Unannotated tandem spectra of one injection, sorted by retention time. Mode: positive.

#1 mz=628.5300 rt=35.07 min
mz,intensity
203.1322,47
254.2229,23
269.1981,62
270.1825,49
340.1908,26
341.2892,999
342.2673,746
343.2698,38
395.3226,21
611.1211,106

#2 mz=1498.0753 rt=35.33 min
mz,intensity
692.5931,26
718.5686,785
732.5916,95
780.5886,999
794.6400,134
806.6823,57
901.6760,29
963.7555,35
1439.0869,48

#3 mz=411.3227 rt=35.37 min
mz,intensity
133.0643,192
137.1312,172
290.1585,154
327.0749,518
330.1703,176
355.2607,999
369.1281,204
382.4561,175
395.4601,157
396.2927,518

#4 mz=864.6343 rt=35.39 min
mz,intensity
172.8706,45
184.0723,999
200.0815,45
256.2613,61
284.2940,166
316.6768,63
522.5209,528
540.5372,48
655.1180,50
667.2368,47

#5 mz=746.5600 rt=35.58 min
mz,intensity
184.0128,999
184.9996,225
186.0063,90
359.3236,34
362.2335,26
386.2363,31
388.2547,136
605.5573,60
728.5939,44

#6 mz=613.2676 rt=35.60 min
mz,intensity
239.1902,455
327.2751,234
339.9838,177
501.3476,103
556.4246,60
557.3680,999
557.9961,43
594.8454,66
595.6340,205
596.2464,968

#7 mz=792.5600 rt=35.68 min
mz,intensity
184.0276,277
185.0076,31
605.5993,126
606.5976,184
607.6144,999
651.5847,188
733.5370,21
774.6619,63

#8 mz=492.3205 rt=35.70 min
mz,intensity
124.9995,153
184.0721,194
205.1573,195
212.2348,121
270.2774,999
287.0820,103
343.1445,113
435.3355,412
436.3393,268
437.1850,217

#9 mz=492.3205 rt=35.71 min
mz,intensity
205.1190,59
253.2954,30
288.2559,58
435.2892,150
436.2693,378
437.1922,47
473.4936,46
474.4763,236
475.3365,999
483.2931,29

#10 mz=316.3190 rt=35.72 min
mz,intensity
106.1340,415
175.0841,79
187.1728,77
188.2163,61
228.1580,65
256.2729,152
260.2052,82
270.2626,783
298.2118,999
299.1495,241

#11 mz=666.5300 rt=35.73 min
mz,intensity
184.0723,999
185.0760,284
186.0767,137

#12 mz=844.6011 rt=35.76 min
mz,intensity
264.2189,80
502.5072,101
520.5175,105
659.6243,999
682.5847,44
826.6059,24

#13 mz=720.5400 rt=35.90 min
mz,intensity
184.0725,999
185.0762,231
186.0769,102

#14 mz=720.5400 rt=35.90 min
mz,intensity
184.0093,999
184.9938,271
185.9954,112
238.2620,25
336.1954,502
362.2213,42
364.2372,43
385.2510,237
579.5767,24
702.5267,121

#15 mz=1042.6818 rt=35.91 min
mz,intensity
538.5690,240
556.5529,999
557.4835,22
718.6545,276
880.6165,339
1024.7157,71

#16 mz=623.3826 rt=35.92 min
mz,intensity
104.1065,29
455.1953,149
511.2581,999
567.3203,362
623.3820,45

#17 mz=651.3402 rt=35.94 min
mz,intensity
184.0371,54
277.2612,65
295.2574,626
322.0073,287
341.2896,68
539.3298,68
594.4171,43
595.4037,999
632.6778,46
634.2365,759

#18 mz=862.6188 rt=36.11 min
mz,intensity
182.1890,123
184.0725,999
185.0763,59
207.9971,204
228.1647,59
236.0274,78
264.2673,130
306.0711,57
677.5417,60
775.5164,94

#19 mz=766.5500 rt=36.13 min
mz,intensity
183.9858,160
184.9996,23
583.4780,89
623.4200,395
624.5459,90
625.5344,999
707.4726,452
710.5073,29
748.5994,24
749.5319,22

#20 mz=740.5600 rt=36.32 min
mz,intensity
184.0093,789
557.4722,42
597.5083,78
598.5538,112
599.5045,999
600.1713,33
681.4799,194
722.7084,21
723.4106,32

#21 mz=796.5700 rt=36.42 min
mz,intensity
184.0090,999
185.0057,235
185.9955,82
436.2340,58
459.2314,99
523.4767,55
655.5860,160
737.5715,38
778.6029,77
779.5537,55

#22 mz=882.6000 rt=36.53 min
mz,intensity
184.0305,999
283.0316,35
550.5097,39
572.4773,37
621.6085,43
622.5436,279
683.7558,37
699.5867,33
823.7183,56
864.7359,165

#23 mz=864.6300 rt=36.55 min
mz,intensity
520.5240,77
521.5297,129
522.5329,204
539.6160,31
540.5743,127
653.6525,25
679.6644,75
702.4960,24
728.6389,52
846.6633,999

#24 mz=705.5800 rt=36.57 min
mz,intensity
184.0723,999
185.0760,269
186.0767,115

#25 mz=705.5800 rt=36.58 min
mz,intensity
184.0163,999
185.0228,314
186.0287,133
687.5875,192

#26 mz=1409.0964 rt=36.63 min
mz,intensity
703.6254,642
704.6339,82
705.7370,89
706.5997,800
717.7003,38
720.5983,85
886.6687,33
887.7220,42
888.9235,101
889.6764,999

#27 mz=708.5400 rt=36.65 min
mz,intensity
184.0724,999
185.0761,264
186.0767,119

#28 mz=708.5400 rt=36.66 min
mz,intensity
183.9989,999
184.9846,321
185.9991,129
350.2867,28

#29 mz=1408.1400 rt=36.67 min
mz,intensity
686.6350,30
703.6002,559
704.6222,999
705.6110,615
717.7844,24
718.7222,32
719.6650,27
886.7639,280
887.6913,633
888.7048,472

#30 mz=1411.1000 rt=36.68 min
mz,intensity
703.6024,343
704.6039,652
705.6191,422
706.5670,512
707.5712,868
708.5870,453
721.6094,100
889.6542,428
890.6315,999
891.6376,821

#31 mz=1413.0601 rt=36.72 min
mz,intensity
706.5852,999
707.5908,959
708.5898,48
720.6177,140
721.5991,131
889.6416,49
890.6815,84
891.6737,43
892.6692,40
1354.1548,56

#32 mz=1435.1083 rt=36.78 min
mz,intensity
685.6165,27
703.5916,593
704.6830,41
717.6738,25
730.6460,29
731.5912,47
732.5967,796
746.6317,71
914.7302,73
915.6804,999

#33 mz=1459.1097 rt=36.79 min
mz,intensity
703.6263,551
717.5912,34
756.5925,807
770.6064,75
939.6613,999

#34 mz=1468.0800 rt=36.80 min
mz,intensity
703.6561,582
704.6711,543
706.6198,559
707.5040,261
761.5817,302
762.6969,734
764.5280,857
765.6525,754
947.6359,640
948.6782,999

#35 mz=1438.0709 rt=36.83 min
mz,intensity
704.6432,56
706.5988,906
720.6272,122
732.5957,999
734.6606,65
746.5917,137
889.7454,61
915.6823,62
917.6976,82
1379.0587,58

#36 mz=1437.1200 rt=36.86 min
mz,intensity
703.6278,461
704.6044,669
705.6455,356
706.6288,194
732.5869,432
733.5776,917
734.6011,552
915.7614,467
916.6674,999
917.6602,882

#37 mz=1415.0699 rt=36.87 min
mz,intensity
706.5392,431
707.5491,978
708.5542,999
709.5470,457
720.5396,55
721.5764,149
722.5417,136
723.5751,67
891.6255,78
1356.1138,77

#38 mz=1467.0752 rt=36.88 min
mz,intensity
703.6506,999
706.5186,306
707.6651,426
733.6073,519
734.5981,578
735.6444,321
760.6609,302
761.6815,495
764.5733,903
947.6936,991

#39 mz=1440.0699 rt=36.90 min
mz,intensity
706.5621,612
707.5883,850
708.5803,493
721.6121,115
732.5986,524
733.5972,999
734.6069,641
747.6186,124
748.6186,92
1381.1167,106

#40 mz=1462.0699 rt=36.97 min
mz,intensity
704.7509,75
706.5817,773
720.5968,98
730.5248,87
732.6990,84
756.5964,999
758.6147,72
770.6847,145
941.6547,89
942.7443,98

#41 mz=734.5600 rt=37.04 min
mz,intensity
184.0157,999
185.0040,268
185.9941,113

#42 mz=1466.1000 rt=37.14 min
mz,intensity
732.5873,625
733.5839,999
734.6085,599
746.5957,74
747.6135,156
748.6329,85
760.6849,65
916.7070,76
917.7224,31
1407.0956,59

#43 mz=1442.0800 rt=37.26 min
mz,intensity
706.5701,292
707.5605,708
708.5643,885
709.5486,629
710.6029,192
732.6140,206
733.6025,629
734.5921,999
735.5965,794
736.5730,300

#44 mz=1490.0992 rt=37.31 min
mz,intensity
732.5826,862
733.6012,44
746.5966,132
757.5781,46
758.5916,999
772.5958,146
783.6494,38
915.6528,53
941.6952,56
1431.1708,71

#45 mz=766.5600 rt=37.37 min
mz,intensity
184.0064,999
184.9743,162
186.0154,47
525.3262,42
526.3536,31
623.5636,35
624.5509,62
625.5529,480
707.5718,31

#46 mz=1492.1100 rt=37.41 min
mz,intensity
732.5670,686
733.5765,844
734.5858,477
747.6251,148
758.5957,562
759.6005,999
760.6038,780
773.6207,127
774.6085,101
1433.0421,133

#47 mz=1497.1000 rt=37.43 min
mz,intensity
732.5882,845
733.6022,745
746.6210,104
747.6257,110
764.5944,921
765.6061,999
778.6411,111
779.6306,122
791.6772,74
1438.1321,89

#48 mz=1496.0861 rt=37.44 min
mz,intensity
706.5861,38
732.5728,835
746.6297,123
764.5803,999
765.2517,33
778.6069,122
790.6327,64
915.6813,60
947.7448,44
1437.0925,63

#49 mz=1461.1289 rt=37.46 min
mz,intensity
703.6642,541
728.6689,28
729.7020,39
732.6638,29
755.6642,27
758.6368,779
759.3234,28
772.6494,96
915.7924,33
941.6995,999

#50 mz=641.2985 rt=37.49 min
mz,intensity
249.2166,30
267.2182,702
339.9799,229
420.2810,31
528.2495,50
583.4379,69
584.3535,559
585.3536,272
623.6691,149
624.3117,999

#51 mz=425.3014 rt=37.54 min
mz,intensity
175.1007,81
203.1176,354
204.1011,42
233.1538,60
243.0674,34
257.0835,272
313.1251,188
368.2625,34
369.2622,999
407.3212,51

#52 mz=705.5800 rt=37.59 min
mz,intensity
184.0726,999
185.0764,270
186.0771,106

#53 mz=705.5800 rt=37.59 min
mz,intensity
184.0478,999
185.0446,300
186.0432,131
687.6296,178

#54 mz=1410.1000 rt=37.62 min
mz,intensity
678.6068,335
703.6167,530
704.6670,561
706.5948,676
707.6171,689
720.6312,64
721.6195,89
732.6334,290
889.6699,839
890.6810,999

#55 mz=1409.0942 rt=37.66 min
mz,intensity
703.6232,608
704.6462,39
705.9517,31
706.6002,827
717.6863,20
720.6531,82
830.7325,22
888.8392,51
889.6642,999

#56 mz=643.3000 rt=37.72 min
mz,intensity
267.2383,450
268.2309,119
269.2393,174
339.9898,66
341.0145,63
342.0574,137
586.4450,29
624.5936,33
625.6381,166
626.3168,999

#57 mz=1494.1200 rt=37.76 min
mz,intensity
732.6229,315
733.5714,699
734.5869,928
735.5852,592
736.5964,175
758.6017,213
759.6038,648
760.5985,999
761.6132,780
762.6396,347

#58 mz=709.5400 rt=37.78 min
mz,intensity
184.0724,999
185.0760,387
186.0768,318
187.0802,44

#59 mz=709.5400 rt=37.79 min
mz,intensity
184.0285,999
185.0187,433
186.0142,334
187.0067,53
625.4413,66
653.4390,35

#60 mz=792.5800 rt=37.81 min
mz,intensity
184.0026,999
184.9745,115
185.9898,25
525.2945,37
605.6874,32
606.6064,44
607.5839,219
623.5230,39
651.5392,51
733.5388,27

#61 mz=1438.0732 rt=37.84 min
mz,intensity
706.5460,921
707.2435,30
720.5684,152
732.6017,999
733.6937,33
746.6217,122
889.6576,47
915.6342,70
917.6808,33
1379.1064,51

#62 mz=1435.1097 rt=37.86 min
mz,intensity
685.6611,30
703.5931,574
717.7245,29
732.5685,811
733.5371,29
746.6438,110
915.6508,999
916.7050,22

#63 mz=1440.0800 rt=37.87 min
mz,intensity
706.5512,644
707.5674,952
708.6248,575
721.7226,151
732.5627,561
733.5865,999
734.5802,636
747.6201,171
748.6520,96
1381.0663,165

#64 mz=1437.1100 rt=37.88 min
mz,intensity
703.6547,535
704.6420,896
705.5830,295
732.5934,669
733.5736,951
734.5616,511
758.6372,171
915.6729,618
916.6376,974
917.7211,999

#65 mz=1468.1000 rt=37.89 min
mz,intensity
732.5806,224
733.5964,669
734.6093,999
735.6013,693
736.5900,282
747.7285,69
748.6372,107
749.6306,83
760.6818,85
1409.1853,73

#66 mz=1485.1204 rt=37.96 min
mz,intensity
703.6178,554
717.6807,33
732.7079,31
733.5912,45
752.5704,34
753.5981,47
782.6240,907
796.6490,95
965.6655,999
966.4794,27

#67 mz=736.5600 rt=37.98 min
mz,intensity
184.0724,999
185.0761,344
186.0768,365
187.0803,83

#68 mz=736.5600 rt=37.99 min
mz,intensity
184.0093,999
185.0089,373
186.0209,427
187.0105,116
188.0448,22
595.5119,46

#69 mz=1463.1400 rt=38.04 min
mz,intensity
703.7578,747
704.7801,535
705.7864,570
730.5251,409
758.6698,430
759.6459,999
760.6884,386
941.7419,420
942.8025,832
943.8317,584

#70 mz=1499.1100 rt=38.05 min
mz,intensity
732.5934,532
733.5975,506
746.6365,95
747.6116,110
766.6425,887
767.6349,999
780.7463,104
781.6572,81
916.7372,69
1440.1395,112

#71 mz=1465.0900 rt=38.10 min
mz,intensity
706.6178,57
732.5887,999
733.6014,995
746.5990,125
747.5880,153
758.6497,41
759.6066,65
915.7196,44
916.6798,46
1406.1361,66

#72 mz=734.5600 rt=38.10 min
mz,intensity
184.0289,999
185.0120,310
186.0103,123

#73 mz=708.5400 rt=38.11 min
mz,intensity
124.9992,38
184.0724,999
185.0760,292
186.0767,122

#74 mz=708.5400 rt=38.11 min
mz,intensity
184.0432,999
185.0423,318
186.0236,142

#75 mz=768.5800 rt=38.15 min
mz,intensity
184.0055,999
185.0075,248
186.0119,81
627.5678,157
751.4902,24

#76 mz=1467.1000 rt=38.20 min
mz,intensity
732.6119,410
733.5938,999
734.5927,947
735.5983,402
746.5942,48
747.6044,140
748.5937,145
749.6769,49
760.7004,48
1408.1121,72

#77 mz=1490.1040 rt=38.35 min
mz,intensity
732.5969,956
746.5948,125
758.6027,999
759.5312,20
772.6183,122
915.7291,53
941.7507,53
1431.1910,57

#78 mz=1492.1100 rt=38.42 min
mz,intensity
732.5973,645
733.6104,999
734.6211,516
746.6241,95
747.5908,172
748.6301,99
758.6138,542
759.6276,864
760.6287,654
773.6158,142

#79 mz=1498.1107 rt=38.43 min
mz,intensity
732.5628,568
746.6580,118
765.7640,29
766.5960,999
780.6095,77
782.6193,21
792.6202,57
915.7130,78
949.6919,30
1439.2268,53

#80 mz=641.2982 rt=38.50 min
mz,intensity
249.2850,30
267.2391,676
339.9982,206
624.2128,999
624.8735,23

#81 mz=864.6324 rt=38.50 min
mz,intensity
184.0723,481
185.0752,48
256.2623,88
266.2834,74
278.0797,30
284.2927,145
302.3020,55
453.5221,32
522.5211,999
540.5214,42

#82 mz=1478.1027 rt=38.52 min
mz,intensity
720.6038,839
732.6101,215
734.6167,117
746.6226,246
758.6195,999
760.7192,48
772.6462,109
903.7411,41
941.6952,47
1419.1155,72

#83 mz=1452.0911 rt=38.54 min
mz,intensity
706.6152,34
720.5914,929
721.3989,36
732.5978,999
733.6882,29
734.6215,139
746.6121,169
903.7260,53
915.7275,71
1393.0613,63

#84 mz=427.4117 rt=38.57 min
mz,intensity
97.0829,448
111.0806,601
125.0529,481
139.1089,303
153.1092,384
209.1453,291
335.3150,999
337.3718,346
353.3691,558
409.3777,616

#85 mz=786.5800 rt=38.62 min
mz,intensity
184.0724,999
185.0760,209
186.0768,104

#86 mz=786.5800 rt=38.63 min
mz,intensity
184.0246,999
185.0139,247
186.0226,97
645.5114,104
727.6204,28
743.5115,108

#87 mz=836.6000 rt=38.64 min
mz,intensity
184.0284,999
185.0310,195
185.9924,38
651.5684,188

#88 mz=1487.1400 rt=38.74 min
mz,intensity
703.6364,60
704.7845,56
705.6331,573
782.6118,999
783.5848,100
784.7142,110
796.6101,82
965.6824,934
966.7606,59
967.6956,110

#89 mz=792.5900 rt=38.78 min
mz,intensity
184.0670,545
607.6223,31
649.5906,79
650.6000,131
651.5986,999

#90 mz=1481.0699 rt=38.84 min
mz,intensity
720.6723,331
721.5487,775
722.6315,762
723.5746,217
748.6810,205
758.7087,316
759.6269,999
760.5768,813
761.6955,485
1422.0951,215

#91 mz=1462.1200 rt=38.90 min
mz,intensity
703.5699,433
704.5793,999
718.6449,103
730.5631,133
732.5497,97
758.5913,922
759.5935,621
772.6052,130
941.6788,632
942.6638,806

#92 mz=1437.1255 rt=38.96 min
mz,intensity
704.7956,20
705.6495,699
719.6504,35
732.6168,999
733.6493,39
746.6217,81
835.7043,22
915.6969,955
916.6868,23
1378.2552,24

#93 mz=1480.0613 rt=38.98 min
mz,intensity
720.6544,532
721.5796,787
722.6747,484
734.7081,165
735.7001,151
747.6803,264
758.6099,530
759.6330,999
760.6534,587
773.6390,194

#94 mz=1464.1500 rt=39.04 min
mz,intensity
705.6271,509
706.6271,681
720.6201,56
732.5904,335
758.6261,999
759.6257,861
772.6403,104
773.6915,75
941.7006,621
942.6919,821

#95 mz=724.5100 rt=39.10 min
mz,intensity
267.2616,23
359.2679,170
360.2689,327
361.2697,237
364.2702,726
365.2538,999
366.2648,564
583.5555,48
668.3876,81
706.5558,355

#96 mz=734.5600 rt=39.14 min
mz,intensity
183.9936,999
184.9908,278
185.9915,120
350.2677,27

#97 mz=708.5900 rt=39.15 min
mz,intensity
124.9991,35
184.0724,999
185.0761,305
186.0768,205

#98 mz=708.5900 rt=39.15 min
mz,intensity
184.0192,999
185.0059,430
186.0140,279
187.0042,38
690.6308,76

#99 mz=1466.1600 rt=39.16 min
mz,intensity
706.6377,638
707.6288,686
733.6188,448
758.6361,414
759.6363,999
760.6315,923
761.7064,397
942.6997,492
943.7090,748
944.6951,467

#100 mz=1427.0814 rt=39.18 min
mz,intensity
705.5622,276
706.6180,732
707.6852,531
720.6431,615
721.6150,999
722.6726,455
735.7446,85
903.7178,218
904.6956,577
905.7739,539

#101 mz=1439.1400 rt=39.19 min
mz,intensity
705.6300,332
706.6272,689
707.6185,434
732.6000,639
733.6055,999
734.6116,467
747.7155,117
915.6848,279
916.7079,674
917.6936,543

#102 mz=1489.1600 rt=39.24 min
mz,intensity
705.6320,589
706.6819,41
719.7155,47
782.7363,35
783.6186,62
784.6262,999
785.5801,37
798.6382,96
966.7068,51
967.7073,994

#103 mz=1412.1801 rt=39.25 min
mz,intensity
705.6519,507
706.6221,999
707.6074,572
719.7264,24
720.6642,70
721.6008,35
888.7083,143
889.6924,534
890.6680,392

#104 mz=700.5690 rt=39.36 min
mz,intensity
184.1238,22
363.2799,25
364.3142,50
461.2149,29
520.5921,261
538.5651,185
603.5079,59
641.5211,70
682.5880,999
683.4505,69

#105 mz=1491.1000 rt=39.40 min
mz,intensity
706.6029,320
732.5751,900
733.6085,859
758.6194,893
759.6251,999
784.6538,278
785.6603,524
786.6910,248
968.7230,347
969.6964,300

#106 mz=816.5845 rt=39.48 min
mz,intensity
184.0409,999
506.4484,38
550.3672,160
631.6377,156
675.5752,94
756.5380,21
798.7523,20

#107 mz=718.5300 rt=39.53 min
mz,intensity
184.0368,558
184.9785,74
556.5787,22
575.5660,91
576.5621,137
577.5411,999
578.1733,48
700.6326,45

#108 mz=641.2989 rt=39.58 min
mz,intensity
249.2853,48
267.2155,755
339.9471,231
584.3948,92
585.4058,262
622.6763,53
623.6263,154
624.2719,999

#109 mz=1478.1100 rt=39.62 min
mz,intensity
720.5922,861
732.5638,299
734.5798,125
746.5798,426
758.6028,999
760.6009,68
772.6920,177
903.6410,42
941.6890,67
1419.2275,86

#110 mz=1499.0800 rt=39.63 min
mz,intensity
732.5720,611
733.6519,642
741.6168,448
766.7474,999
767.6416,748
782.7344,317
792.7008,625
793.6534,469
808.6331,615
809.7324,713

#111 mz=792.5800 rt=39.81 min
mz,intensity
184.0213,999
184.9916,174
186.0336,34
550.3842,30
551.3613,68
552.3483,30
650.6019,24
651.5712,544

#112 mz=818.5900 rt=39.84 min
mz,intensity
184.0232,999
184.9972,173
186.0176,31
507.3936,23
550.3646,58
551.3781,108
552.3760,41
633.6266,27

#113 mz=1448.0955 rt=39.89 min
mz,intensity
690.5915,851
704.5974,114
716.6074,113
732.6060,82
746.6277,25
758.6228,999
772.6505,157
873.6880,34
941.6932,84
1389.1178,58

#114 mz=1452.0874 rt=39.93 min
mz,intensity
705.6023,85
706.5778,361
720.5947,956
732.5769,999
734.6068,131
746.6199,603
747.5986,120
929.6871,118
930.7496,141
1393.1401,112

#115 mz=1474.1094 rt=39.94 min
mz,intensity
690.5508,760
704.6654,113
716.5913,260
758.6718,221
772.6216,54
783.7138,74
784.6236,999
798.6599,103
967.6954,92
1415.1378,87

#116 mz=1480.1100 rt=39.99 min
mz,intensity
690.6376,640
720.6624,364
721.6207,476
733.6169,460
747.6424,530
748.5987,375
758.5782,375
759.6283,556
760.6348,422
790.6282,999

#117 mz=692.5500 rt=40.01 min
mz,intensity
184.0409,999
185.0346,260
186.0229,107
451.3149,26
452.3247,35
551.5353,27
636.5728,40

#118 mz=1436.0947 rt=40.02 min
mz,intensity
690.5767,943
704.5826,131
716.6317,99
720.6466,63
746.6108,999
747.6797,25
760.6225,162
873.7688,41
929.7158,78
1377.0933,58

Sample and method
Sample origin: Homo sapiens
Instrument: LTQ Orbitrap Velos
Preparation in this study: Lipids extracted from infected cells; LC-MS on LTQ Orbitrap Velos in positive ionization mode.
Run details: treatment: mock infection; method: lipidomics, positive ionization, LTQ Orbitrap Velos; material: cells; time: 72 h post-infection; strain: 2B4; dose: MOI 5
Study: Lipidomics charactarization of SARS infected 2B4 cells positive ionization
